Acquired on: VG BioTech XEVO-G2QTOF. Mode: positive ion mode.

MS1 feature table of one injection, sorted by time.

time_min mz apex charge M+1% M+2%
0.86 286.132 6.4e2 - - -
0.86 348.770 3.6e2 - - -
0.86 263.935 2.9e2 - - -
0.86 116.034 5.7e2 - - -
0.87 399.139 4.8e2 - - -
0.87 225.972 2.9e2 - - -
0.87 472.865 2.8e2 - - -
0.87 322.148 3.5e2 - - -
0.87 310.828 4.0e2 - - -
0.87 472.885 4.0e2 - - -
0.87 214.059 4.6e2 - - -
0.88 357.029 3.6e2 - - -
0.88 131.034 3.2e2 - - -
0.88 81.033 3.3e2 - - -
0.88 134.081 4.8e2 - - -
0.88 181.069 4.7e2 - - -
0.88 173.019 3.6e2 - - -
0.89 243.025 6.9e2 - - -
0.89 289.091 5.3e2 - - -
0.89 157.051 4.4e2 - - -
0.90 455.117 7.2e2 - - -
0.90 220.030 6.9e2 - - -
0.90 144.102 4.2e2 - - -
0.90 204.089 3.0e2 - - -
0.90 455.126 5.3e2 - - -
0.90 289.093 3.5e2 - - -
0.90 271.079 3.4e2 - - -
0.91 455.110 6.8e2 - - -
0.91 173.021 5.5e2 - - -
0.91 325.016 4.3e2 - - -
0.91 513.022 3.5e2 - - -
0.91 176.090 4.4e2 - - -
0.91 270.962 3.2e2 - - -
0.91 69.036 5.4e2 - - -
0.91 332.963 4.2e2 - - -
0.91 285.013 3.1e2 - - -
0.91 173.016 2.8e2 - - -
0.92 233.982 4.5e2 - - -
0.92 166.081 3.3e2 - - -
0.92 102.057 5.1e2 - - -
0.92 293.063 3.1e2 - - -
0.92 305.966 5.0e2 - - -
0.92 490.186 3.6e2 - - -
0.92 202.952 3.5e2 - - -
0.92 286.093 2.9e2 - - -
0.93 120.080 4.6e2 - - -
0.93 207.003 3.9e2 - - -
0.93 158.960 3.3e2 - - -
0.93 517.003 2.8e2 - - -
0.93 429.936 3.2e2 - - -
0.93 494.997 2.8e2 - - -
0.93 432.174 4.6e2 - - -
0.93 176.094 3.2e2 - - -
0.93 458.188 2.8e2 - - -
0.94 289.088 6.7e2 - - -
0.94 494.007 5.7e2 - - -
0.94 306.003 5.0e2 - - -
0.94 128.107 3.6e2 - - -
0.94 839.135 3.1e2 - - -
0.94 335.078 3.0e2 - - -
0.94 307.104 3.4e2 - - -
0.94 186.075 2.9e2 - - -
0.94 149.062 6.4e2 - - -
0.94 361.133 4.4e2 - - -
0.94 712.185 3.6e2 - - -
0.94 173.022 3.3e2 - - -
0.94 900.192 2.8e2 - - -
0.94 361.129 3.6e2 - - -
0.94 491.183 3.1e2 - - -
0.94 307.007 2.8e2 - - -
0.94 523.185 4.9e2 1 29 -
0.94 276.120 3.4e2 - - -
0.94 259.080 3.3e2 - - -
0.95 351.068 3.6e2 - - -
0.95 652.228 3.4e2 - - -
0.95 143.125 3.1e2 - - -
0.95 251.138 2.9e2 - - -
0.95 271.081 7.0e2 1 20 -
0.95 204.086 6.2e2 - - -
0.95 95.049 5.4e2 - - -
0.95 143.031 4.4e2 - - -
0.95 253.071 3.6e2 - - -
0.95 185.129 3.0e2 - - -
0.95 136.058 2.9e2 - - -
0.95 838.121 2.8e2 1 60 -
0.95 178.040 2.8e2 - - -
0.95 544.142 5.0e2 - - -
0.95 883.250 4.0e2 2 78 -
0.95 410.016 3.8e2 - - -
0.95 205.119 3.6e2 - - -
0.95 775.131 3.1e2 - - -
0.95 187.002 6.0e2 - - -
0.95 219.030 3.9e2 - - -
0.95 370.581 3.0e2 2 71 -
0.95 219.098 3.0e2 - - -
0.95 348.069 7.5e2 1 22 -
0.95 256.080 6.6e2 - - -
0.95 836.124 6.3e2 - - -
0.95 102.091 5.8e2 - - -
0.95 326.113 5.5e2 1 30 -
0.95 723.202 4.8e2 - - -
0.95 542.138 4.6e2 - - -
0.95 289.055 4.1e2 - - -
0.95 505.175 4.0e2 - - -
0.95 136.074 4.0e2 - - -
0.95 405.012 3.6e2 - - -
0.95 113.023 3.4e2 - - -
0.95 230.993 2.9e2 - - -
0.95 525.162 2.9e2 2 64 -
0.95 173.095 2.8e2 - - -
0.95 162.074 2.8e2 - - -
0.96 348.065 7.0e2 1 23 -
0.96 306.001 5.7e2 - - -
0.96 144.099 5.4e2 - - -
0.96 577.098 5.0e2 - - -
0.96 141.958 4.1e2 - - -
0.96 326.108 4.0e2 - - -
0.96 723.179 4.0e2 - - -
0.96 354.104 4.0e2 - - -
0.96 657.069 3.4e2 - - -
0.96 685.233 3.1e2 - - -
0.96 174.075 7.2e2 - - -
0.96 433.023 5.4e2 - - -
0.96 136.061 5.2e2 - - -
0.96 441.107 4.6e2 - - -
0.96 664.125 3.4e2 - - -
0.96 740.171 3.3e2 - - -
0.96 324.018 3.2e2 - - -
0.96 186.999 7.3e2 - - -
0.96 143.034 6.9e2 - - -
0.96 175.023 4.3e2 - - -
0.96 219.094 4.0e2 - - -
0.96 101.022 3.4e2 - - -
0.96 128.070 3.2e2 - - -
0.96 198.148 5.4e2 - - -
0.96 783.222 3.7e2 - - -
0.96 161.044 3.3e2 - - -
0.96 231.097 3.2e2 - - -
0.96 133.052 3.0e2 - - -
0.96 307.082 6.3e2 - - -
0.96 271.076 5.5e2 - - -
0.96 384.076 3.9e2 - - -
0.96 113.022 3.6e2 - - -
0.96 432.164 3.0e2 - - -
0.96 405.002 6.2e2 - - -
0.96 838.130 4.8e2 - - -
0.96 276.998 4.1e2 - - -
0.96 388.175 3.4e2 - - -
0.96 384.089 3.4e2 - - -
0.96 128.045 3.1e2 - - -
0.96 517.011 2.8e2 - - -
0.97 225.014 7.3e2 - - -
0.97 494.999 6.3e2 - - -
0.97 558.082 5.7e2 - - -
0.97 370.077 5.4e2 - - -
0.97 181.045 3.1e2 - - -
0.97 241.153 3.0e2 - - -
0.97 370.088 5.9e2 - - -
0.97 837.113 6.7e2 - - -
0.97 133.142 4.1e2 - - -
0.97 265.018 3.9e2 - - -
0.97 650.211 3.3e2 - - -
0.97 168.989 3.1e2 - - -
0.97 104.110 2.9e2 - - -
0.97 836.136 3.3e2 - - -
0.97 410.015 3.1e2 - - -
0.97 141.956 3.6e2 - - -
0.97 265.014 3.2e2 - - -
0.97 150.979 2.9e2 - - -
0.98 346.044 6.1e2 - - -
0.98 205.949 5.4e2 - - -
0.98 531.061 4.0e2 - - -
0.98 558.092 3.9e2 - - -
0.98 367.994 3.1e2 - - -
0.98 157.051 4.7e2 - - -
0.98 175.020 3.6e2 - - -
0.98 277.001 3.0e2 - - -
0.98 256.076 3.2e2 - - -
0.98 141.959 4.4e2 - - -
0.99 738.155 5.7e2 - - -
0.99 205.952 5.6e2 - - -
0.99 368.008 4.7e2 - - -
0.99 463.059 3.4e2 - - -
0.99 322.969 5.0e2 - - -
0.99 233.985 3.3e2 - - -
0.99 140.994 3.1e2 - - -
0.99 246.063 3.3e2 - - -
0.99 346.045 6.1e2 - - -
0.99 219.027 5.7e2 - - -
0.99 490.173 3.5e2 - - -
0.99 180.050 3.0e2 - - -
1.00 124.039 4.8e2 - - -
1.00 494.011 3.4e2 - - -
1.00 664.118 3.0e2 - - -
1.00 531.068 2.9e2 - - -
1.00 349.991 2.8e2 - - -
1.00 189.039 7.5e2 - - -
1.00 369.010 3.0e2 - - -
1.00 230.990 2.9e2 - - -
1.00 348.065 3.6e2 - - -
